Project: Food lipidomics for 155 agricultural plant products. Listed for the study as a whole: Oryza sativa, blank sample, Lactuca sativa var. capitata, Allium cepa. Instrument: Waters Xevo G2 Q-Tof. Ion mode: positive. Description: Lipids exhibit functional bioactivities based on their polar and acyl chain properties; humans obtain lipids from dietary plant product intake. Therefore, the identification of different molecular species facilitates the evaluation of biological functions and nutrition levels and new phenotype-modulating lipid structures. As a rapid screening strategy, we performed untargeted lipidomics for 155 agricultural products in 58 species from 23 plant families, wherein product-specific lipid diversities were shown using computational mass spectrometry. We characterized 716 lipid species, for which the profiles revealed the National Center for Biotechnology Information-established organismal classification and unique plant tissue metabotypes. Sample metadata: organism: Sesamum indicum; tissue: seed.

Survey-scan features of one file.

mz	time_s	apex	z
129.056	16	9.4e2	-
104.111	16	8.5e2	-
341.142	16	8.4e2	-
149.026	16	8.2e2	-
133.090	16	7.6e2	-
140.072	16	7.3e2	-
413.106	16	6.6e2	-
174.152	16	6.2e2	-
607.217	16	6.1e2	-
199.177	16	5.5e2	-
874.298	16	4.9e2	-
187.131	16	4.9e2	-
146.157	16	4.9e2	-
418.247	16	4.9e2	-
135.106	16	1.5e3	-
165.092	16	1.2e3	-
416.229	16	1.1e3	-
117.093	16	1.0e3	-
187.097	16	8.4e2	-
299.147	16	8.4e2	-
407.206	16	8.4e2	-
281.136	16	8.3e2	-
107.074	16	7.5e2	-
309.139	16	6.9e2	-
166.087	16	6.1e2	-
168.110	16	5.4e2	-
381.083	16	4.5e2	-
109.068	16	4.3e2	-
181.090	16	4.1e2	-
132.106	16	3.8e2	-
201.112	17	1.3e3	-
209.121	17	1.2e3	-
719.209	17	1.2e3	-
199.100	17	1.1e3	-
171.105	17	1.0e3	-
169.087	17	9.3e2	-
325.120	17	9.3e2	-
273.175	17	7.7e2	-
297.171	17	7.6e2	-
121.104	17	7.4e2	-
114.095	17	7.4e2	-
391.218	17	7.1e2	-
409.206	17	7.1e2	-
381.193	17	7.0e2	-
425.219	17	5.7e2	-
156.117	17	5.1e2	-
123.085	17	4.5e2	-
509.276	17	4.3e2	-
179.128	17	3.8e2	-
339.144	17	3.7e2	-
204.135	17	3.5e2	-
557.162	18	1.5e3	-
203.141	18	1.4e3	-
185.119	18	1.3e3	-
173.121	18	1.2e3	-
141.094	18	1.1e3	-
316.178	18	1.1e3	-
209.117	18	9.7e2	-
135.099	18	9.4e2	-
188.127	18	8.5e2	-
205.100	18	7.7e2	-
215.131	18	7.7e2	-
365.197	18	7.5e2	-
151.113	18	7.3e2	-
219.108	18	7.1e2	-
127.077	18	6.2e2	-
712.252	18	5.4e2	-
303.204	18	5.2e2	-
295.160	18	5.0e2	-
199.136	18	4.2e2	-
360.162	18	3.9e2	-
367.212	19	1.5e3	-
169.125	19	1.2e3	-
249.151	19	1.2e3	-
252.164	19	7.6e2	-
188.135	19	7.2e2	-
227.135	19	7.2e2	-
433.256	19	6.2e2	-
109.103	19	6.1e2	-
129.102	19	6.0e2	-
284.159	19	5.5e2	-
269.174	20	1.4e3	-
255.163	20	9.7e2	-
714.260	20	9.5e2	1
213.152	20	8.5e2	-
281.142	20	8.4e2	-
231.175	20	8.0e2	-
353.232	20	7.4e2	-
213.112	20	7.2e2	-
231.135	20	6.1e2	-
373.127	20	6.0e2	-
352.218	20	5.7e2	-
318.194	20	5.6e2	-
183.142	20	4.5e2	-
258.171	20	4.1e2	-
295.191	20	1.5e3	-
309.224	20	1.3e3	-
552.210	20	1.0e3	-
237.155	20	9.5e2	-
156.113	20	8.8e2	-
393.232	20	7.6e2	-
293.173	20	7.2e2	-
197.120	20	6.8e2	-
281.148	20	6.6e2	-
223.134	20	6.2e2	-
375.147	20	6.0e2	-
205.085	20	5.6e2	-
179.111	20	3.8e2	-
115.077	20	3.7e2	-
131.108	20	8.1e2	-
237.149	20	7.7e2	-
145.988	20	7.5e2	-
358.140	20	5.4e2	-
215.164	20	4.4e2	-
268.163	20	1.4e3	-
391.285	20	9.8e2	-
384.241	20	8.3e2	-
359.156	20	7.7e2	-
369.232	20	7.2e2	-
335.222	20	7.1e2	-
217.155	20	5.4e2	-
200.166	21	1.6e3	-
349.205	21	1.2e3	-
185.115	21	9.9e2	-
213.148	21	5.7e2	-
125.097	21	5.1e2	-
323.180	21	3.9e2	-
719.218	21	3.6e2	-
239.164	21	1.2e3	-
227.164	21	1.1e3	-
227.132	21	1.1e3	-
169.122	21	9.4e2	-
395.237	21	9.0e2	-
451.269	21	8.8e2	-
341.136	21	7.7e2	-
195.127	21	6.4e2	-
277.125	21	5.9e2	-
277.184	21	5.1e2	-
195.139	21	1.2e3	-
379.257	21	1.2e3	-
371.105	21	9.7e2	-
233.150	21	7.3e2	-
335.231	21	7.2e2	-
269.176	22	1.5e3	-
101.063	22	1.1e3	-
353.196	22	9.3e2	-
221.159	22	8.5e2	-
105.955	22	7.9e2	-
391.224	22	6.0e2	-
359.151	22	4.3e2	-
352.225	22	3.6e2	-
255.159	22	7.0e2	-
214.182	22	6.9e2	-
433.268	22	4.5e2	-
281.175	22	4.4e2	-
486.314	22	4.1e2	-
437.294	22	3.7e2	-
227.170	22	9.4e2	-
145.985	22	8.1e2	-
371.123	22	6.3e2	-
325.211	22	5.3e2	-
183.138	22	5.0e2	-
335.181	22	3.9e2	-
353.231	22	9.9e2	-
266.204	22	7.7e2	-
359.247	22	4.1e2	-
293.200	23	8.6e2	-
203.135	23	7.9e2	-
212.169	23	5.5e2	-
308.221	23	5.4e2	-
317.216	23	3.6e2	-
269.139	23	9.6e2	-
163.076	23	5.9e2	-
139.052	23	4.5e2	-
419.266	23	4.7e2	-
277.136	23	4.6e2	-
169.126	23	4.8e2	-
203.096	23	3.8e2	-
211.138	24	7.6e2	-
199.139	24	4.4e2	-
353.107	24	8.7e2	-
195.120	24	6.5e2	-
293.177	24	6.1e2	-
214.187	24	5.8e2	-
153.097	24	3.5e2	-
351.217	25	8.7e2	-
349.198	25	6.2e2	-
348.280	25	5.8e2	-
342.192	25	4.2e2	-
205.143	25	3.8e2	-
207.136	25	3.7e2	-
391.284	25	8.7e2	-
163.131	25	6.1e2	-
335.233	25	4.8e2	-
367.214	25	4.2e2	-
369.092	25	4.0e2	-
190.960	25	1.6e3	-
279.159	25	6.6e2	-
251.161	26	7.0e2	-
213.155	26	3.7e2	-
